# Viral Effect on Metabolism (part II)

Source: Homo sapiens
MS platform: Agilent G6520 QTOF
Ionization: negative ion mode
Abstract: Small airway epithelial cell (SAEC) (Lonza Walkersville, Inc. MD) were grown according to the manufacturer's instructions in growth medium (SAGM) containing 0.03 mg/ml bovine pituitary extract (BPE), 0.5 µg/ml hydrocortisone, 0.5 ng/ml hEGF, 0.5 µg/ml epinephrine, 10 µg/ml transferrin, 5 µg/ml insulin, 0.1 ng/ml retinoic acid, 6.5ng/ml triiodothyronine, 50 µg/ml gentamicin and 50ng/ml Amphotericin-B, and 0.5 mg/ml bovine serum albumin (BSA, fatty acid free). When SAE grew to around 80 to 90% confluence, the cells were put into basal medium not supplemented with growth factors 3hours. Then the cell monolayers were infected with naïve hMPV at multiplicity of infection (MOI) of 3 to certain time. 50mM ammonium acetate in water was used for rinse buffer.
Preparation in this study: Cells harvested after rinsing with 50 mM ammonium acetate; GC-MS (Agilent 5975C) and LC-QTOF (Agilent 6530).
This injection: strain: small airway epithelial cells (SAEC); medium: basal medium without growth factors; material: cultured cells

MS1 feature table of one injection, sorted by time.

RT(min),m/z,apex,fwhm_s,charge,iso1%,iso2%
23.90,235.045,3.5e3,318,-,-,-
23.91,257.926,4.8e3,290,-,-,-
23.91,272.884,2.1e3,191,-,-,-
23.91,225.076,1.8e3,38,-,-,-
23.93,448.267,1.8e3,64,-,-,-
23.95,404.983,1.6e3,126,-,-,-
23.96,192.905,3.9e3,472,-,-,-
23.98,371.001,2.0e3,39,-,-,-
24.00,332.884,2.2e3,162,-,-,-
24.01,288.910,2.3e3,23,-,-,-
24.01,286.100,1.8e3,170,-,-,-
24.06,297.030,2.7e3,166,-,-,-
24.10,314.881,2.6e3,23,-,-,-
24.10,475.302,1.8e3,148,-,-,-
24.15,196.906,3.4e3,74,-,-,-
24.16,270.936,2.0e3,77,-,-,-
24.18,398.864,3.6e3,230,-,-,-
24.20,417.269,1.6e3,74,-,-,-
24.25,473.275,2.3e3,11,-,-,-
24.25,473.846,2.2e3,196,-,-,-
24.25,198.912,1.8e3,83,-,-,-
24.26,314.877,3.0e3,25,-,-,-
24.26,461.292,1.7e3,40,-,-,-
24.28,288.919,2.0e3,6,-,-,-
24.28,374.856,1.6e3,19,-,-,-
24.30,578.816,2.2e3,211,-,-,-
24.35,304.171,1.9e3,353,-,-,-
24.35,256.960,1.7e3,106,-,-,-
24.41,389.020,2.1e3,265,-,-,-
24.45,395.869,3.7e3,204,-,-,-
24.46,168.965,2.8e3,314,-,-,-
24.46,371.001,1.9e3,27,-,-,-
24.48,518.849,3.6e3,226,-,-,-
24.50,271.081,3.4e3,281,-,-,-
24.50,196.906,3.1e3,81,-,-,-
24.51,249.033,3.6e3,63,-,-,-
24.51,225.077,2.2e3,67,-,-,-
24.51,288.911,2.1e3,15,-,-,-
24.55,339.032,2.0e3,108,-,-,-
24.58,397.865,4.6e3,216,-,-,-
24.58,500.840,2.0e3,219,-,-,-
24.58,313.989,1.8e3,240,-,-,-
24.58,272.033,1.8e3,133,-,-,-
24.60,263.040,2.1e3,47,-,-,-
24.60,517.852,1.9e3,138,-,-,-
24.61,356.000,1.7e3,156,-,-,-
24.63,259.922,4.0e3,298,-,-,-
24.65,314.880,3.1e3,16,-,-,-
24.66,293.181,1.6e3,6,-,-,-
24.68,430.835,1.9e3,61,-,-,-
24.71,286.913,4.7e3,255,-,-,-
24.75,288.915,2.2e3,8,-,-,-
24.78,271.082,3.0e3,8,-,-,-
24.78,260.921,2.6e3,327,-,-,-
24.81,325.030,2.0e3,8,-,-,-
24.83,196.934,2.4e3,139,-,-,-
24.83,286.101,1.8e3,16,-,-,-
24.83,273.024,1.6e3,90,-,-,-
24.86,434.972,3.9e3,244,-,-,-
24.86,456.832,3.0e3,205,-,-,-
24.86,293.009,1.7e3,15,-,-,-
24.90,291.100,1.6e3,13,-,-,-
24.91,534.809,3.0e3,194,1,46,-
24.91,256.961,2.0e3,121,-,-,-
24.93,263.044,1.9e3,17,-,-,-
24.95,418.253,1.6e3,149,-,-,-
25.00,286.097,1.7e3,10,-,-,-
25.00,608.383,1.6e3,143,-,-,-
25.03,370.869,5.0e3,193,-,-,-
25.05,475.842,2.8e3,195,-,-,-
25.05,306.078,2.2e3,92,-,-,-
25.05,198.911,1.8e3,37,-,-,-
25.05,297.202,1.7e3,23,-,-,-
25.08,234.050,1.7e3,100,-,-,-
25.10,214.915,4.3e3,284,-,-,-
25.10,175.958,1.9e3,86,-,-,-
25.11,288.910,2.3e3,31,-,-,-
25.11,272.033,2.0e3,18,-,-,-
25.15,294.892,4.5e3,245,-,-,-
25.15,273.026,1.6e3,67,-,-,-
25.18,311.903,2.5e3,221,-,-,-
25.20,414.874,4.3e3,229,-,-,-
25.21,171.139,2.1e3,96,-,-,-
25.21,198.957,2.1e3,7,-,-,-
25.23,270.935,2.1e3,55,-,-,-
25.25,276.931,1.8e3,101,-,-,-
25.25,293.011,1.6e3,48,-,-,-
25.28,318.889,3.0e3,232,-,-,-
25.35,249.033,3.3e3,65,-,-,-
25.43,263.040,2.0e3,35,-,-,-
25.50,412.826,2.6e3,188,-,-,-
25.50,286.100,2.0e3,34,-,-,-
25.51,276.885,2.0e3,54,-,-,-
25.51,314.985,1.7e3,87,-,-,-
25.55,312.901,2.5e3,228,-,-,-
25.55,430.836,1.8e3,101,-,-,-
25.55,211.065,1.7e3,112,-,-,-
25.56,293.892,5.2e3,244,-,-,-
25.56,314.879,2.9e3,43,-,-,-
25.65,288.911,2.3e3,27,-,-,-
25.70,176.981,2.7e3,77,-,-,-
25.71,120.036,3.3e3,202,-,-,-
25.71,270.935,1.8e3,25,-,-,-
25.73,195.034,2.7e3,17,-,-,-
25.73,476.331,2.0e3,72,-,-,-
25.76,370.998,1.9e3,81,-,-,-
25.80,210.968,1.7e3,8,-,-,-
25.81,448.267,2.0e3,122,-,-,-
25.85,198.959,2.6e3,38,-,-,-
25.85,288.914,1.9e3,6,-,-,-
25.85,608.382,1.6e3,47,-,-,-
25.86,476.840,2.3e3,202,-,-,-
25.86,307.019,1.8e3,89,-,-,-
25.90,263.039,2.3e3,25,-,-,-
25.91,196.934,2.2e3,40,-,-,-
25.93,390.966,2.8e3,216,-,-,-
25.96,371.002,2.1e3,26,-,-,-
25.96,365.110,1.7e3,55,-,-,-
26.01,314.880,2.7e3,31,-,-,-
26.03,195.037,2.5e3,51,-,-,-
26.03,198.911,1.7e3,53,-,-,-
26.05,354.859,2.3e3,113,-,-,-
26.05,198.961,2.0e3,15,-,-,-
26.06,234.050,1.7e3,12,-,-,-
26.10,352.858,5.0e3,210,-,-,-
26.11,263.042,1.9e3,37,-,-,-
26.11,273.025,1.7e3,40,-,-,-
26.13,332.882,1.9e3,31,-,-,-
26.13,276.932,1.7e3,45,-,-,-
26.16,314.879,2.8e3,35,-,-,-
26.16,357.999,1.7e3,45,-,-,-
26.18,195.032,2.4e3,13,-,-,-
26.21,254.959,2.4e3,44,-,-,-
26.21,276.883,1.8e3,17,-,-,-
26.23,117.000,2.0e3,8,-,-,-
26.26,249.032,3.1e3,9,-,-,-
26.28,288.914,2.2e3,14,-,-,-
26.28,195.940,2.1e3,78,-,-,-
26.30,196.906,3.1e3,56,-,-,-
26.30,270.936,1.8e3,14,-,-,-
26.30,272.883,1.7e3,17,-,-,-
26.33,404.984,1.9e3,67,-,-,-
26.38,291.102,1.8e3,18,-,-,-
26.40,307.015,2.2e3,17,-,-,-
26.41,198.956,2.1e3,8,-,-,-
26.43,271.080,3.6e3,115,-,-,-
26.43,249.036,3.3e3,15,-,-,-
26.46,314.883,2.4e3,8,-,-,-
26.48,287.047,2.2e3,152,-,-,-
26.48,276.886,1.7e3,12,-,-,-
26.50,195.939,2.1e3,14,-,-,-
26.53,345.015,4.9e3,242,-,-,-
26.53,461.291,3.4e3,42,-,-,-
26.53,286.100,2.4e3,39,-,-,-
26.53,371.004,1.8e3,16,-,-,-
26.53,273.030,1.7e3,23,-,-,-
26.55,230.996,2.5e3,10,-,-,-
26.56,955.974,4.0e3,5,-,-,-
26.56,325.027,3.5e3,95,-,-,-
26.56,249.032,3.4e3,7,-,-,-
26.56,983.997,3.3e3,5,-,-,-
26.56,439.114,2.1e3,16,-,-,-
26.56,196.937,1.7e3,17,-,-,-
26.56,1041.042,1.7e3,11,-,-,-
26.56,274.055,1.6e3,27,-,-,-
26.58,327.017,1.9e3,57,-,-,-
26.60,137.938,4.5e3,307,-,-,-
26.60,339.033,2.4e3,65,-,-,-
26.60,929.546,1.8e3,35,1,57,-
26.60,446.282,1.7e3,9,-,-,-
26.60,311.905,1.7e3,8,-,-,-
26.61,267.148,4.2e3,14,-,-,-
26.63,610.346,1.7e3,9,-,-,-
26.65,419.271,2.3e3,4,-,-,-
26.66,272.035,2.4e3,146,-,-,-
26.66,256.963,1.8e3,24,-,-,-
26.68,249.029,3.2e3,7,-,-,-
26.70,297.156,3.1e3,12,-,-,-
26.70,259.926,2.1e3,23,-,-,-
26.70,375.191,1.9e3,19,-,-,-
26.73,415.284,2.6e3,8,-,-,-
26.73,388.972,2.0e3,10,-,-,-
26.75,571.243,3.4e3,43,-,-,-
26.76,254.025,4.0e3,214,-,-,-
26.76,467.149,2.8e3,9,-,-,-
26.76,617.366,2.0e3,13,-,-,-
26.76,650.414,1.9e3,9,-,-,-
26.76,532.270,1.9e3,9,-,-,-
26.76,263.105,1.8e3,17,-,-,-
26.78,404.236,3.0e3,102,-,-,-
26.78,383.127,1.8e3,17,-,-,-
26.78,775.449,1.7e3,13,-,-,-
26.78,597.247,1.7e3,19,-,-,-
26.80,417.272,4.0e3,95,-,-,-
26.80,232.182,3.6e3,47,-,-,-
26.80,423.282,3.4e3,38,-,-,-
26.80,418.255,3.2e3,23,-,-,-
26.80,361.193,2.9e3,13,-,-,-
26.80,436.284,2.6e3,48,-,-,-
26.80,610.353,2.4e3,56,-,-,-
